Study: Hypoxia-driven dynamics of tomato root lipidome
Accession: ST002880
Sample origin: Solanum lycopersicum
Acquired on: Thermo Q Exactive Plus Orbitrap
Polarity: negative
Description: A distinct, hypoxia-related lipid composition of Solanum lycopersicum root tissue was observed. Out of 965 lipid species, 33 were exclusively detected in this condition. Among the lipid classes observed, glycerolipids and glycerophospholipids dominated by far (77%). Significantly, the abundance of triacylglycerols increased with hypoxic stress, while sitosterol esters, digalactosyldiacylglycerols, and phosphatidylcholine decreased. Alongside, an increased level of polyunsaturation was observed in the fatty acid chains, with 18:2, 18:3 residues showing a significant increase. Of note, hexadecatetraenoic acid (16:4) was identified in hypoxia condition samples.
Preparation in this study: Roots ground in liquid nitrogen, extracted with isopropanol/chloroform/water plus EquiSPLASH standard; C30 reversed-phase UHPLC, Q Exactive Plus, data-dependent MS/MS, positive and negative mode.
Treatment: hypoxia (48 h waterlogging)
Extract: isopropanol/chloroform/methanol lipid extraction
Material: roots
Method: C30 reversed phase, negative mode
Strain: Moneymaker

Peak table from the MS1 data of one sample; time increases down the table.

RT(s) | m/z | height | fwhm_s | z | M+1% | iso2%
670 | 449.3638 | 2.1e5 | 7 | 1 | 35 | -
670 | 112.9803 | 1.1e5 | 16 | - | - | -
670 | 114.9327 | 1.7e5 | 40 | - | - | -
671 | 102.9305 | 5.6e4 | 15 | - | - | -
672 | 113.9248 | 3.1e5 | 5 | - | - | -
672 | 133.9223 | 2.9e5 | 16 | - | - | -
672 | 130.9277 | 1.2e5 | 10 | - | - | -
672 | 780.5189 | 8.0e4 | 7 | 1 | 59 | -
673 | 160.9728 | 3.0e5 | 3 | - | - | -
674 | 748.5140 | 2.5e5 | 8 | 1 | 51 | -
674 | 870.5257 | 1.2e5 | 16 | 1 | 58 | -
674 | 815.4609 | 5.5e4 | 9 | 1 | 53 | -
675 | 113.0230 | 1.3e5 | 9 | - | - | -
675 | 160.9782 | 1.1e5 | 27 | - | - | -
675 | 159.0387 | 5.9e4 | 9 | - | - | -
675 | 149.9357 | 3.6e5 | 27 | - | - | -
675 | 776.5362 | 2.6e5 | 17 | 1 | 29 | -
675 | 858.4679 | 1.0e5 | 17 | - | - | -
675 | 750.5123 | 9.0e4 | 7 | - | - | -
676 | 159.9778 | 3.4e5 | 27 | - | - | -
676 | 158.9681 | 6.6e4 | 24 | - | - | -
678 | 102.9305 | 5.6e4 | 11 | - | - | -
679 | 112.9800 | 1.3e5 | 5 | - | - | -
679 | 118.9351 | 6.4e4 | 28 | - | - | -
680 | 100.9245 | 2.2e5 | 20 | - | - | -
680 | 130.9277 | 1.3e5 | 13 | - | - | -
681 | 724.4927 | 2.0e5 | 8 | 1 | 46 | 9
681 | 112.9444 | 1.1e5 | 5 | - | - | -
682 | 200.8582 | 1.2e5 | 8 | - | - | -
682 | 145.9301 | 2.4e5 | 14 | - | - | -
682 | 117.9177 | 2.3e5 | 10 | - | - | -
682 | 173.9253 | 1.5e5 | 12 | - | - | -
682 | 682.4875 | 8.0e4 | 10 | 1 | 40 | 28
682 | 162.8924 | 7.7e4 | 11 | - | - | -
682 | 795.5271 | 6.4e4 | 6 | - | - | -
683 | 142.9278 | 3.6e5 | 27 | - | - | -
683 | 258.9008 | 3.6e5 | 8 | - | - | -
683 | 118.9228 | 3.2e5 | 8 | - | - | -
683 | 133.9223 | 3.1e5 | 6 | - | - | -
683 | 817.5144 | 2.6e5 | 8 | 1 | 51 | 16
683 | 114.9327 | 2.1e5 | 9 | - | - | -
683 | 101.9323 | 2.0e5 | 27 | - | - | -
683 | 134.8934 | 1.8e5 | 5 | - | - | -
683 | 131.9144 | 1.8e5 | 28 | 1 | 12 | -
683 | 101.9400 | 1.0e5 | 12 | - | - | -
683 | 160.9173 | 9.4e4 | 12 | - | - | -
683 | 190.9203 | 8.6e4 | 11 | - | - | -
683 | 158.9897 | 8.6e4 | 15 | - | - | -
683 | 134.9206 | 7.9e4 | 27 | - | - | -
683 | 259.9006 | 7.8e4 | 7 | - | - | -
683 | 728.4792 | 7.6e4 | 8 | 1 | 48 | -
683 | 218.8774 | 6.7e4 | 13 | - | - | -
683 | 210.9158 | 6.6e4 | 8 | - | - | -
683 | 101.9227 | 5.8e4 | 12 | - | - | -
683 | 342.8550 | 5.6e4 | 9 | - | - | -
683 | 706.4748 | 5.5e4 | 6 | - | - | -
683 | 159.8929 | 5.4e4 | 11 | - | - | -
684 | 213.9102 | 1.1e5 | 8 | - | - | -
685 | 303.8985 | 1.2e5 | 8 | 1 | 28 | -
685 | 113.0220 | 8.2e4 | 8 | - | - | -
685 | 149.9357 | 3.6e5 | 11 | - | - | -
685 | 113.9248 | 3.4e5 | 3 | - | - | -
685 | 750.5074 | 1.4e5 | 6 | 1 | 47 | 14
685 | 112.9875 | 1.3e5 | 11 | - | - | -
685 | 103.0386 | 1.1e5 | 300 | - | - | -
685 | 770.4981 | 9.0e4 | 10 | 1 | 39 | -
685 | 199.8503 | 8.2e4 | 7 | - | - | -
685 | 257.9084 | 8.0e4 | 10 | - | - | -
685 | 160.9344 | 6.8e4 | 8 | - | - | -
685 | 112.9895 | 5.8e4 | 12 | - | - | -
686 | 112.9804 | 1.7e5 | 8 | - | - | -
686 | 112.9804 | 1.3e5 | 8 | - | - | -
687 | 796.5128 | 1.1e5 | 6 | 1 | 45 | -
687 | 113.0234 | 1.8e5 | 8 | - | - | -
688 | 248.9602 | 1.1e5 | 7 | - | - | -
689 | 112.9805 | 8.9e4 | 11 | - | - | -
690 | 146.9223 | 1.1e5 | 74 | - | - | -
690 | 149.9357 | 2.9e5 | 6 | - | - | -
693 | 693.4744 | 8.3e4 | 5 | 1 | 43 | -
694 | 602.4825 | 9.1e4 | 6 | 1 | 43 | -
695 | 705.4716 | 1.1e5 | 6 | 1 | 48 | 12
697 | 112.9808 | 5.3e4 | 6 | - | - | -
698 | 889.5300 | 1.0e5 | 5 | 1 | 48 | 20
700 | 113.0228 | 7.0e4 | 5 | - | - | -
702 | 766.5368 | 6.1e4 | 5 | - | - | -
705 | 889.5299 | 9.9e4 | 8 | 1 | 49 | 18
707 | 935.5203 | 8.7e4 | 5 | 1 | 51 | 20
709 | 856.5244 | 7.6e4 | 6 | 1 | 72 | 31
710 | 116.9195 | 2.8e5 | 10 | - | - | -
710 | 112.9800 | 9.2e4 | 10 | - | - | -
710 | 112.9458 | 7.1e4 | 4 | - | - | -
711 | 719.4872 | 2.7e5 | 19 | 1 | 44 | 12
711 | 695.5621 | 1.7e5 | 7 | 1 | 52 | 15
711 | 578.4193 | 7.5e4 | 8 | 1 | 32 | -
711 | 113.0238 | 5.4e4 | 2 | - | - | -
711 | 158.9897 | 5.3e4 | 21 | - | - | -
712 | 113.0227 | 1.2e5 | 5 | - | - | -
712 | 741.4717 | 9.4e4 | 17 | 1 | 42 | 15
712 | 697.4725 | 7.7e4 | 13 | - | - | -
712 | 226.9780 | 6.0e4 | 14 | - | - | -
